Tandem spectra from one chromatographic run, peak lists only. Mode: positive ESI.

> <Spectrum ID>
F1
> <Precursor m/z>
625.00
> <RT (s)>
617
Ion m/z  abundance
596.3842  31
595.3810  100
552.3570  12
551.3534  46
527.2623  33
507.3214  29
487.2304  29
485.2908  13
463.2824  19
441.2633  13
385.2925  17
383.1190  9
372.1660  16
371.1625  91
365.1458  32
291.2324  20
279.0928  21
201.0467  20
177.1123  15
133.0866  30
98.9619  16
89.0596  11
$$$$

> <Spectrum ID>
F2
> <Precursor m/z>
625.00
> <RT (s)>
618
Ion m/z  abundance
596.3844  25
595.3804  82
551.3520  42
527.2612  36
507.3207  32
487.2312  45
485.2901  17
463.2784  22
441.2639  15
385.2916  24
372.1671  18
371.1631  100
365.1454  34
340.3933  14
291.2321  21
279.0941  25
201.0467  24
177.1127  16
133.0863  31
100.0762  12
98.9617  16
89.0597  13
$$$$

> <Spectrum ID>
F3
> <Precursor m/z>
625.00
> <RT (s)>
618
Ion m/z  abundance
596.3834  19
595.3789  67
551.3480  44
529.3152  15
527.2617  28
507.3107  31
487.2309  60
485.2897  20
463.7790  12
463.2783  27
441.2636  18
385.2924  35
372.1669  16
371.1627  100
365.1453  34
340.3933  32
291.2316  20
279.0933  22
201.0463  22
177.1127  17
133.0862  30
98.9620  19
$$$$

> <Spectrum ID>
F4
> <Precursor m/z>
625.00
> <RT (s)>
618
Ion m/z  abundance
596.3832  13
595.3787  57
551.3485  42
529.3162  16
527.2616  25
507.3078  28
488.2345  14
487.2313  81
485.2894  26
463.2807  30
441.2638  19
385.2923  46
372.1664  16
371.1629  100
365.1462  31
340.3938  61
291.2327  19
279.0939  29
201.0467  26
177.1119  15
133.0863  31
98.9618  21
$$$$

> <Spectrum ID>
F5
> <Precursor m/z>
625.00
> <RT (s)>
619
Ion m/z  abundance
596.3853  14
595.3786  48
551.3460  39
529.3160  20
527.2629  28
507.3121  36
503.2050  15
488.2364  19
487.2312  100
485.2891  28
463.2797  29
441.2650  21
385.2925  54
371.1631  90
365.1462  31
341.3977  21
340.3939  89
291.2329  17
279.0944  26
201.0466  24
133.0866  28
98.9616  21
$$$$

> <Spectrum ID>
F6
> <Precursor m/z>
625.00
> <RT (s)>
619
Ion m/z  abundance
595.3760  36
573.3436  13
551.3424  33
529.3148  18
527.2617  18
507.3069  28
503.2044  13
488.2336  18
487.2311  100
485.2900  21
463.2776  25
441.2643  17
385.2924  51
372.1663  12
371.1624  73
365.1454  22
341.3973  20
340.3940  92
279.0941  25
201.0461  22
133.0868  21
98.9613  17
$$$$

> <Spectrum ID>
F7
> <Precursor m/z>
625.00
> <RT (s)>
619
Ion m/z  abundance
595.3770  27
573.3436  11
551.3413  26
529.3160  16
527.2625  16
507.3081  23
503.2038  14
488.2354  18
487.2313  100
485.2896  20
463.2810  24
441.2635  13
385.2924  52
372.1674  10
371.1629  56
365.1459  17
341.3978  20
340.3940  88
279.0943  19
201.0469  19
133.0857  14
98.9621  15
$$$$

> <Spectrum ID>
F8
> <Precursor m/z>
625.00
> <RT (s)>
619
Ion m/z  abundance
595.3730  23
551.3426  22
529.3162  13
527.2626  10
507.3069  17
503.2052  15
488.2357  20
487.2314  100
485.2906  15
463.2803  18
441.2661  11
386.2958  10
385.2929  54
371.1629  41
365.1465  13
355.2823  11
341.3973  16
340.3942  77
279.0940  17
201.0467  18
133.0864  11
98.9618  14
$$$$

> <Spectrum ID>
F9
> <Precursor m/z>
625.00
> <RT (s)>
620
Ion m/z  abundance
595.3744  18
551.3436  17
529.3167  11
507.3057  14
503.2044  14
488.2352  19
487.2315  100
485.2910  13
463.2786  12
386.2977  9
385.2924  49
371.1628  38
365.1454  10
355.2820  9
341.3978  13
341.2661  10
340.3941  64
279.0943  17
201.0468  19
133.0865  8
100.0758  9
98.9617  15
$$$$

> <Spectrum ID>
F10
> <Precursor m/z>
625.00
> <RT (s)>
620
Ion m/z  abundance
595.3765  14
551.3400  15
529.3151  10
507.3059  12
503.2051  16
488.2343  18
487.2307  100
485.2909  11
463.2784  9
438.2863  9
386.2962  9
385.2922  52
371.1631  33
365.1465  10
355.2825  9
341.3968  10
341.2659  11
340.3937  54
279.0939  14
201.0462  15
100.0759  8
98.9616  12
$$$$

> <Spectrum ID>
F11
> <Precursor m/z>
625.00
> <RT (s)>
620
Ion m/z  abundance
595.3747  13
551.3424  11
507.3046  8
503.2047  14
488.2353  20
487.2316  100
479.2628  9
438.2865  9
386.2957  9
385.2922  50
376.3182  8
371.1630  25
365.1455  8
355.2821  9
341.3960  8
341.2661  11
340.3941  41
279.0935  14
201.0464  14
133.0879  7
100.0757  8
98.9617  12
$$$$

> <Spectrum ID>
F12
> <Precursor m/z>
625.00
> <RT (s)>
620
Ion m/z  abundance
595.3750  10
551.3435  10
503.2059  15
488.2339  19
487.2308  100
479.2628  16
475.3174  7
438.2870  12
399.2737  6
386.2952  9
385.2919  54
376.3177  9
371.1625  25
365.1456  6
355.2817  9
341.3970  6
341.2668  12
340.3937  35
279.0934  15
201.0467  15
100.0766  9
98.9617  13
$$$$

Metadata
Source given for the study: cover crops
Study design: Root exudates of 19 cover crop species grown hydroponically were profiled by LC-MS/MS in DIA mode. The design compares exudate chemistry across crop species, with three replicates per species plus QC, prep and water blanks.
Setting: hydroponic
Material: root exudate
Method: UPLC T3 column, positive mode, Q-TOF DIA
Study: CoverCrop RootExudates LCMS/MS DIA
Repository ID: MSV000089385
